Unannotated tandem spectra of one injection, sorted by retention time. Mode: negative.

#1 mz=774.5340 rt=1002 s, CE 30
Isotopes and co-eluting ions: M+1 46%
mz: 168.044 253.217 254.221
RA: 3 100 3

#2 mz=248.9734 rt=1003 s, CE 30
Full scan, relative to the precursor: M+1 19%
mz: 112.987 205.047 228.990 248.973
RA: 1 1 1 100

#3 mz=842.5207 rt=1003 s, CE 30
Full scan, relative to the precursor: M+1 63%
mz: 112.987 515.248
RA: 100 2

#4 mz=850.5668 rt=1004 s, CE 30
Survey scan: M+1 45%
mz: 78.959 168.044 224.070 253.217 254.221 279.233 285.259 303.233 329.249 330.252 478.294
RA: 3 8 6 100 6 6 7 4 75 4 4

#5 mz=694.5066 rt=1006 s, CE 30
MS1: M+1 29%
mz: 77.977 191.007 227.202 255.233 301.053 396.251 398.265 491.792 497.529 593.978 628.890 672.550
RA: 3 3 7 100 3 6 3 4 3 4 3 3

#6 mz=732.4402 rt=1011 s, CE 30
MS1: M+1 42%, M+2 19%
mz: 60.955 253.216 267.233 331.823 341.967 366.841 527.151 724.269
RA: 2 4 100 3 3 3 3 3

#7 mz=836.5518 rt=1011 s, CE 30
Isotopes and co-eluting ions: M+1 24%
mz: 152.997 241.218 242.221 327.233 710.416
RA: 3 100 3 11 2

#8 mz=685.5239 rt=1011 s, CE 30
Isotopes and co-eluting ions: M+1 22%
mz: 54.084 69.084 69.086 78.959 168.044 173.821 217.978 243.294 276.827 323.884 580.446 678.622 685.534
RA: 2 20 6 40 100 2 2 3 3 2 2 3 38

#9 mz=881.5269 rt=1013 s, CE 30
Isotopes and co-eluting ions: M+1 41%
mz: 112.987 152.997 163.930 241.012 255.233 279.233 283.244 327.235 374.775 461.760 619.147 629.269 733.697 881.524
RA: 76 29 15 100 85 18 26 17 15 16 16 19 18 26

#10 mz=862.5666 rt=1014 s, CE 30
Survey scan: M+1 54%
mz: 69.927 69.928 168.044 267.233 268.235 283.243 327.233
RA: 4 3 6 100 4 2 11

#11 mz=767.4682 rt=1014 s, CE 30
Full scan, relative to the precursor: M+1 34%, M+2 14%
mz: 58.038 63.948 75.101 86.101 95.866 103.861 112.931 152.997 253.218 255.234 267.233 268.237 394.029 648.542
RA: 6 6 7 7 6 6 7 9 8 7 100 8 7 8

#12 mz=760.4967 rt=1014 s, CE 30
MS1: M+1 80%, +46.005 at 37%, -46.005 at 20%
mz: 55.978 56.003 140.013 150.132 163.171 253.218 366.198 435.291 453.410 536.133 650.285
RA: 12 13 13 15 15 100 13 13 15 13 14

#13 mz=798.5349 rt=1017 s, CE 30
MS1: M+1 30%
mz: 61.988 69.024 69.026 99.081 111.107 153.907 194.042 212.889 233.805 249.186 281.248 485.934 549.106 769.568
RA: 11 100 19 10 10 11 9 10 10 42 46 10 10 11

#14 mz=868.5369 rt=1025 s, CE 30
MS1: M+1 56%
mz: 112.987
RA: 100

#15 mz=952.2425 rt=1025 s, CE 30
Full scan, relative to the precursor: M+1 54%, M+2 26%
mz: 79.929 91.023 165.042 166.041 181.104 223.029 224.237 227.816 425.789 477.103 571.685 834.112
RA: 8 100 86 12 8 81 8 11 9 9 10 9

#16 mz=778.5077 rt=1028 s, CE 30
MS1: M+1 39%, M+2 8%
mz: 59.014 69.926 69.928 78.959 91.084 140.013 196.039 214.049 229.196 253.217 254.221 255.234 283.243 327.233
RA: 15 12 7 66 5 47 19 18 8 100 5 7 18 17

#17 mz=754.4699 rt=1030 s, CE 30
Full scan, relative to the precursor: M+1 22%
mz: 72.943 80.102 85.989 100.033 158.895 253.217 255.233 291.360 304.932 450.263
RA: 2 2 2 2 3 100 3 2 2 3

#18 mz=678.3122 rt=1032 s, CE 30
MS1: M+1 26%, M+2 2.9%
mz: 60.082 61.983 69.103 101.973 123.905 180.231 206.170 329.257 329.277 370.774 442.399 515.671 596.390 657.838
RA: 75 74 69 80 87 75 70 100 72 70 71 71 83 76

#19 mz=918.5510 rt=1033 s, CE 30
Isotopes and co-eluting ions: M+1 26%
mz: 66.938 69.055 69.057 84.072 96.871 109.050 112.987 152.126 443.107 571.607 650.301 904.103
RA: 4 19 32 4 4 4 100 4 4 4 5 5

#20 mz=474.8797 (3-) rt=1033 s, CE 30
mz: 148.327 202.549 224.993 265.794 292.661 405.936 710.534 733.373 741.146 752.337 831.671 890.311 1305.519 1422.420
RA: 77 74 90 82 84 75 90 73 79 72 74 76 100 93

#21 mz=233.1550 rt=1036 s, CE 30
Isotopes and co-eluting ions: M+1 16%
mz: 83.051 233.155
RA: 2 100

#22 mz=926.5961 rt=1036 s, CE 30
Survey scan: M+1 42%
mz: 71.040 168.044 198.227 224.069 225.757 245.186 283.243 327.233 329.249 331.264 481.414 565.997 626.451 727.705
RA: 3 7 4 15 3 3 14 39 7 100 4 4 3 3

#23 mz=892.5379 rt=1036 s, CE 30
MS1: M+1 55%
mz: 63.916 112.987 191.917 255.250 292.245 311.808 447.658 470.853 513.356 535.275 563.271 795.809 822.677 835.034
RA: 2 100 2 2 2 2 2 3 3 2 3 2 3 3

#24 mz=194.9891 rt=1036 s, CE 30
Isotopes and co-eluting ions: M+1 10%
mz: 130.993 131.997 151.077 154.993 194.990
RA: 100 2 3 3 3

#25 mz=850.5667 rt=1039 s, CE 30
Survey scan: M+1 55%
mz: 78.959 168.044 224.070 253.217 257.228 259.243 279.233 281.249 282.252 301.218 302.220 303.233 329.249 506.326
RA: 8 12 10 33 21 3 33 100 7 89 3 44 13 8

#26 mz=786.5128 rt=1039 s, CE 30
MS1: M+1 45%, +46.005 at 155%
mz: 57.038 77.018 83.941 226.258 279.233 303.233 313.694 335.370 341.277 748.476
RA: 12 14 11 12 100 21 12 12 15 14

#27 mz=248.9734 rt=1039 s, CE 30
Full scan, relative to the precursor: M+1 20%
mz: 103.921 112.987 228.990 248.973
RA: 1 5 1 100

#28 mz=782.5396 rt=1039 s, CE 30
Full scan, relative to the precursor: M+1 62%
mz: 130.887 135.174 152.997 160.032 253.137 263.878 281.248 283.264 303.233 436.283 485.291 528.778 607.221
RA: 7 6 7 8 6 7 7 10 100 15 8 9 8

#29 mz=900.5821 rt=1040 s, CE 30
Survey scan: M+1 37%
mz: 100.983 107.892 130.028 164.834 168.044 208.126 305.006 305.249 316.289 327.233 395.382 479.795 733.646 815.905
RA: 8 8 8 8 8 9 7 100 9 31 8 8 9 10

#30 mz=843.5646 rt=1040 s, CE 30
mz: 61.988 78.959 112.987 138.099 148.942 168.044 253.217 303.233 304.236 391.930 601.181 644.983 749.820
RA: 100 19 70 15 13 22 28 61 32 15 15 17 16

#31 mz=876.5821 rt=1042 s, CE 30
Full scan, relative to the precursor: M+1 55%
mz: 78.959 168.044 224.070 259.243 279.233 303.233 304.236 305.249 329.248 530.325
RA: 2 6 6 12 10 100 4 69 10 5

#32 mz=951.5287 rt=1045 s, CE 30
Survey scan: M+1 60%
mz: 78.959 152.997 223.002 241.012 259.023 281.249 282.252 297.039 303.233 417.242 579.295 597.305 883.539 884.541
RA: 17 35 18 93 5 100 5 15 90 37 38 9 62 11

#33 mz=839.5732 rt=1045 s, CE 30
mz: 202.862 241.218 242.222 267.233 268.236 292.242 303.233 304.237 329.249 349.961 364.291 387.130 392.844 598.065
RA: 11 100 18 83 56 11 90 54 14 11 11 12 11 12

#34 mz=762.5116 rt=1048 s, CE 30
mz: 140.013 168.044 196.039 213.187 227.202 241.218 253.218 259.243 267.233 279.233 281.249 301.217 303.233 329.249
RA: 6 6 6 7 100 18 21 6 46 43 13 6 59 6

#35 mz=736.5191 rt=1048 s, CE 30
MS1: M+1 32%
mz: 168.044 227.202 241.218 253.217 255.233 267.233 303.233
RA: 3 100 75 12 10 3 13

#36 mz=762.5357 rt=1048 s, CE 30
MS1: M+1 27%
mz: 78.959 140.013 196.039 213.187 227.202 241.218 253.217 255.233 259.243 267.233 279.233 281.249 301.217 303.233
RA: 5 7 3 4 100 20 19 2 4 48 36 11 2 41

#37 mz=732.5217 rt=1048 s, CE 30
mz: 78.959 135.982 152.997 186.226 227.202 234.290 253.217 267.233 268.236 281.249 289.305 417.241 574.308 696.464
RA: 9 3 10 2 23 2 37 100 8 21 2 2 2 2

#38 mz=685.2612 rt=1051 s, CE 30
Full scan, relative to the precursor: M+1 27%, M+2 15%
mz: 61.988 97.261
RA: 100 3

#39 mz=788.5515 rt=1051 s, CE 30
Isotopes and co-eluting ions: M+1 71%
mz: 168.044 239.202 241.218 253.217 254.221 267.233 268.236 279.233 281.249 329.249 492.310
RA: 4 5 9 100 3 73 4 20 3 11 3

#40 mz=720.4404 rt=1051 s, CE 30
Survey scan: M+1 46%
mz: 135.981 253.217 255.233 283.243 327.234 410.268
RA: 3 8 100 7 3 2

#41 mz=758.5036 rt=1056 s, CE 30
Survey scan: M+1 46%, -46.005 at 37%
mz: 78.959 152.997 253.217 281.249 389.210 417.242 435.252
RA: 24 56 43 100 5 14 9

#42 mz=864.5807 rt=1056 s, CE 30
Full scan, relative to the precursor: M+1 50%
mz: 69.055 70.989 168.044 227.000 267.233 285.258 329.249 330.252 332.101 338.768 545.594 643.610 697.120 760.048
RA: 3 3 6 3 91 6 100 6 4 3 3 3 3 3

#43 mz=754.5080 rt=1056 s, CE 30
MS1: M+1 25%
mz: 61.988 70.919 78.959 114.952 140.013 152.997 196.039 214.048 253.217 255.233 259.244 303.233 378.760 426.478
RA: 9 8 35 7 36 8 15 12 70 13 10 100 7 8

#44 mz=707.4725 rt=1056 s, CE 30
mz: 58.894 78.959 152.019 152.997 183.992 227.202 228.205 255.233 256.236 260.234 341.364 376.921 542.766 661.989
RA: 11 25 10 72 10 57 19 100 57 11 11 11 12 12

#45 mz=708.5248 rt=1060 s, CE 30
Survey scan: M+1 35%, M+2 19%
mz: 78.959 199.171 227.202 255.233 256.236 438.300 648.497
RA: 3 29 100 75 6 4 2

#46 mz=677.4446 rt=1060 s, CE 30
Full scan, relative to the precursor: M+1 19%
mz: 78.959 122.009 136.966 152.997 200.988 227.202 228.205 255.233 256.236 363.194 391.226 409.236 444.198 462.081
RA: 8 4 29 27 4 96 32 100 29 7 29 9 5 5

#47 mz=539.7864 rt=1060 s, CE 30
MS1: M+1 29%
mz: 68.995 114.924 117.158 328.058 333.291 417.174 466.394 479.018 492.091
RA: 100 10 11 11 10 11 10 10 10

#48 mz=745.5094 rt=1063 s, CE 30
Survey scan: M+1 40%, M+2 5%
mz: 78.959 152.997 171.007 253.217 281.249 282.252
RA: 3 16 3 62 100 3

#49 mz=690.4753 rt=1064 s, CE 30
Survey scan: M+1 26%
mz: 168.007 227.202 255.233
RA: 4 100 39

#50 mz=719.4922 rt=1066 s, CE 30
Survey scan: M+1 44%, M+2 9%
mz: 78.959 152.997 171.007 227.202 253.217 254.220 255.233 256.237 281.249
RA: 8 34 5 27 98 2 100 2 34

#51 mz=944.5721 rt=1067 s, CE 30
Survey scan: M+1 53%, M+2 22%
mz: 112.987 281.248
RA: 100 3

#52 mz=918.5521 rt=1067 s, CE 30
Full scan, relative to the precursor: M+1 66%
mz: 82.042 87.009 112.987 176.165 246.776 256.832 272.743 282.789 330.281 342.349 385.689 399.759 651.395 909.681
RA: 2 3 100 2 3 3 2 2 2 3 2 2 3 3

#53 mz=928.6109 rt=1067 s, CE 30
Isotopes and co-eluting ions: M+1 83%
mz: 78.959 96.971 224.069 241.011 282.252 285.259 329.249 331.264 443.101 491.793 659.817 705.180 793.302 860.540
RA: 5 6 3 5 3 12 71 100 3 3 3 3 4 3

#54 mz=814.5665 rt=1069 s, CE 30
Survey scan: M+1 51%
mz: 168.044 224.070 253.218 267.233 268.236 279.233 280.237 293.248 305.249 329.249
RA: 7 3 26 90 3 100 2 14 11 14

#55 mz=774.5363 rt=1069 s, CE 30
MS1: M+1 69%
mz: 168.044 224.070 226.214 227.202 251.202 253.217 255.233 281.249 327.234 345.853 352.667 464.279 560.643 640.897
RA: 3 3 3 4 49 33 100 5 3 3 3 3 3 3

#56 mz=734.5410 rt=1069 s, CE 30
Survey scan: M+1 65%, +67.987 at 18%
mz: 78.959 113.012 152.996 168.044 225.186 227.202 227.984 253.217 255.233 256.237 267.232 498.147 672.352 674.529
RA: 9 7 12 9 43 11 8 100 32 11 10 7 7 10

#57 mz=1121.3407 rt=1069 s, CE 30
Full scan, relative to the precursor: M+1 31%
mz: 78.093 95.036 137.143 156.018 350.028 543.865 547.231 578.837 614.004
RA: 73 65 100 77 73 81 77 73 91

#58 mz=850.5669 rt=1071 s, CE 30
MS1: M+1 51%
mz: 59.014 78.959 168.044 224.070 229.196 255.233 256.237 283.243 284.247 327.233 328.237 480.310
RA: 3 3 11 8 7 100 4 36 2 52 3 9

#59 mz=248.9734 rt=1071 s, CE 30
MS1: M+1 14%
mz: 68.765 68.767 97.260 248.973
RA: 3 2 1 100

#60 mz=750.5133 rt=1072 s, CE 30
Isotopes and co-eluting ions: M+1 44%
mz: 78.959 130.928 140.013 161.977 196.038 241.218 245.852 259.243 265.033 267.233 303.233 339.917 498.170 702.911
RA: 3 3 5 2 3 5 2 11 3 67 100 3 3 3

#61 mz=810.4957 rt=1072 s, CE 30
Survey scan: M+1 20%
mz: 78.959 196.039 223.914 227.202 228.205 255.233 281.249 297.987 303.233 405.810 464.314 547.493
RA: 4 2 2 100 4 37 2 2 9 2 2 2

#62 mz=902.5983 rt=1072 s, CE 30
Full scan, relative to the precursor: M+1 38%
mz: 78.959 96.961 96.971 152.997 168.044 255.233 292.850 303.233 305.249 307.264 329.249 331.265 808.992 816.671
RA: 19 11 19 12 11 15 10 40 85 100 56 17 11 12

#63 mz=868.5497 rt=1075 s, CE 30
mz: 61.988 78.959 108.953 112.001 112.987 241.012 246.074 378.249 402.308 422.283 473.703 583.169 650.308 779.676
RA: 100 7 6 6 30 6 6 9 6 6 6 7 6 7

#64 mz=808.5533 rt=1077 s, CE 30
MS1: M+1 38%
mz: 78.959 152.997 203.181 241.011 253.217 255.233 257.227 281.248 301.218 446.304 452.496 464.315 732.530 760.086
RA: 21 24 8 10 9 11 21 32 100 7 6 26 7 7

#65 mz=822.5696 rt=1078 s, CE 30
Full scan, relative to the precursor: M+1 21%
mz: 66.052 78.959 152.020 152.996 255.233 281.249 283.243 299.257 327.233 329.249 452.314 477.416 730.908 777.079
RA: 14 31 15 26 55 19 58 15 100 18 30 17 17 15

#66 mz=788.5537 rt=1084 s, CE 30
mz: 78.959 140.013 168.044 196.039 241.218 253.218 255.233 265.217 267.233 279.233 281.249 282.251 283.243 327.233
RA: 4 6 3 5 11 11 10 16 8 20 100 2 5 8

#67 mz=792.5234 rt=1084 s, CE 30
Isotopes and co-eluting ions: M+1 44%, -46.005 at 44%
mz: 78.959 281.248 303.233 377.246 378.249 395.257
RA: 30 7 4 100 2 19

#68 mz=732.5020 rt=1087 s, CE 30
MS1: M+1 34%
mz: 78.959 88.086 140.013 152.997 196.038 231.845 253.217 255.233 265.217 283.243 327.233 391.226 404.256 422.269
RA: 36 5 19 43 8 6 24 100 22 59 58 12 24 45

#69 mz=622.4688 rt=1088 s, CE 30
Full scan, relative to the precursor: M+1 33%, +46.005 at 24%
mz: 50.904 68.996 92.009 112.987 159.051 164.141 214.871 280.009 339.320
RA: 9 25 10 100 11 9 10 10 12

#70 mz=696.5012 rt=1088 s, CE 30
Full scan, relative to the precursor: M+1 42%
mz: 78.959 79.066 111.924 143.072 152.997 194.799 255.234 259.243 265.189 290.107 303.233 304.236 410.268 435.706
RA: 6 4 4 5 6 4 5 6 4 5 100 8 24 4

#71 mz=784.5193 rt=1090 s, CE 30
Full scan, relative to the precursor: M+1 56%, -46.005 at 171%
mz: 74.013 78.959 127.938 152.997 279.233 281.248 305.248 307.264 386.993 415.225 417.242 433.235 615.431 693.849
RA: 6 33 6 94 91 100 6 6 6 8 8 6 7 5

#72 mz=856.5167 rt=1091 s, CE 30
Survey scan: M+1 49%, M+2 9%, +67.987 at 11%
mz: 112.987 140.013 196.039 229.197 281.249 282.252 283.243 287.311 303.233 327.233 328.237 341.783 407.467 478.294
RA: 3 11 9 3 100 8 28 2 4 37 3 2 2 5

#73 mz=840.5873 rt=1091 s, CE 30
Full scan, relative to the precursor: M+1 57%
mz: 69.049 69.051 78.959 168.044 267.233 279.233 281.248 293.249 305.249 319.264 329.249 330.253 331.265 460.449
RA: 9 21 3 3 100 37 15 19 61 5 27 3 31 4

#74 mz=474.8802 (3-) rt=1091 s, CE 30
mz: 112.987 233.388 304.692 317.775 341.664 343.909 365.794 431.313 559.123 631.653 921.199 952.251 1229.167 1359.534
RA: 100 70 60 71 65 61 60 62 68 59 78 81 68 64

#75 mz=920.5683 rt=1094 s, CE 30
mz: 112.987 812.884
RA: 100 2

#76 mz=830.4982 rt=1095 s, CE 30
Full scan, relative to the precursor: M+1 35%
mz: 65.920 93.085 104.898 108.086 201.161 255.234 256.236 283.243 327.233 407.048 428.347 556.206 671.798 794.330
RA: 13 13 13 12 12 100 53 25 68 14 13 13 14 17

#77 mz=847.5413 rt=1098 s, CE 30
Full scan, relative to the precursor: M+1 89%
mz: 78.959 96.971 152.997 223.002 241.012 253.217 267.233 281.249 295.264 297.038 417.241 431.258 579.295 847.539
RA: 23 5 39 18 89 35 83 100 42 16 14 12 7 28

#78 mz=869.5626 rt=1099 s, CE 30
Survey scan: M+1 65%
mz: 61.988 78.959 112.987 223.002 241.012 259.243 303.233 304.237 403.262 404.264 421.272 565.316 583.325 869.560
RA: 21 18 16 5 61 12 100 3 81 4 3 21 4 15

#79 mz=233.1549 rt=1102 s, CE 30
mz: 83.051 233.155
RA: 1 100

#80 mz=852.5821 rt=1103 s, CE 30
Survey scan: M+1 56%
mz: 78.959 168.044 224.070 255.233 256.237 259.243 281.249 285.259 303.233 304.236 329.249 330.252 480.311 506.325
RA: 4 14 9 100 3 8 51 8 90 4 96 6 4 4

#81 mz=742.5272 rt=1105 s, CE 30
mz: 168.044 224.070 253.217 281.249
RA: 5 3 100 74

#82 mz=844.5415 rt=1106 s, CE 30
mz: 112.987 241.012 255.233 303.233 304.237 377.246 378.250 391.325 516.336 558.885 659.310 777.266 844.550
RA: 100 4 2 9 8 12 4 2 2 2 2 2 3

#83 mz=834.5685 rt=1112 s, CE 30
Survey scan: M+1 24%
mz: 59.014 59.027 78.959 152.996 168.044 224.070 229.197 267.232 283.243 283.264 327.233 446.305 464.315 553.188
RA: 5 3 11 5 10 6 11 4 57 15 100 13 52 3

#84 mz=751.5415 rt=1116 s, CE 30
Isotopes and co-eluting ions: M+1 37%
mz: 78.959 168.044 169.047 170.049 227.202 228.205 252.042 255.233 256.236 689.556 690.560 691.561
RA: 17 37 7 10 100 52 2 94 64 4 4 32

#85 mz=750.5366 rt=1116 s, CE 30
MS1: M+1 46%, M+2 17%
mz: 69.101 78.959 80.964 122.986 168.044 169.047 170.048 224.069 227.202 255.233 256.236 688.552 689.554 690.558
RA: 3 44 3 2 87 21 15 3 91 100 3 8 33 61

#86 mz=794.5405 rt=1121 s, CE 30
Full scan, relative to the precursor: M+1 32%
mz: 61.988 78.959 329.248 377.247 378.250 395.257
RA: 3 40 2 100 3 20

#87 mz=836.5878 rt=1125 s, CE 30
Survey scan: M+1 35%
mz: 78.959 152.997 229.197 281.249 283.243 283.265 284.268 327.233 328.236 331.265 417.241 435.251 448.320 466.330
RA: 45 83 9 100 57 13 13 79 4 51 14 12 8 44

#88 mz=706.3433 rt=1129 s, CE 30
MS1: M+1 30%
mz: 78.959 85.876 92.999 160.884 202.231 276.109 377.246 378.249 560.902 598.680
RA: 29 16 12 11 12 12 100 50 11 11

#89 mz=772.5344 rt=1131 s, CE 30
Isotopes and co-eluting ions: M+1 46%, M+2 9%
mz: 59.014 78.959 140.013 152.997 196.038 229.197 265.253 269.249 279.233 281.249 283.243 327.233 444.288 462.300
RA: 16 21 24 23 29 21 9 22 9 8 86 100 32 80

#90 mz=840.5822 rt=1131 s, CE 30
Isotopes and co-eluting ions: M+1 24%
mz: 78.959 168.044 224.070 255.233 259.243 269.249 270.252 281.249 291.233 303.233 304.236 327.232 545.146 714.817
RA: 3 6 4 5 7 50 3 7 6 100 5 5 3 3

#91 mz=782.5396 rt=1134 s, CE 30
mz: 74.932 78.959 135.840 140.013 180.968 196.039 199.884 253.217 281.249 282.253 331.265 344.216
RA: 2 13 3 14 3 4 2 100 68 3 34 3

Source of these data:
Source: Homo sapiens
Acquired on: Thermo Q Exactive Orbitrap
Sample: material: pancreatic cancer cells; strain: MiaPaCa-2; extract: methanol/MTBE/water lipid extraction (upper MTBE phase); chromatography: Reversed phase; Cadenza CD-C18 HPLC column (3.0 μm) 2.0 mm i.d. x 150 mm length (Imtakt, CD025)
Project: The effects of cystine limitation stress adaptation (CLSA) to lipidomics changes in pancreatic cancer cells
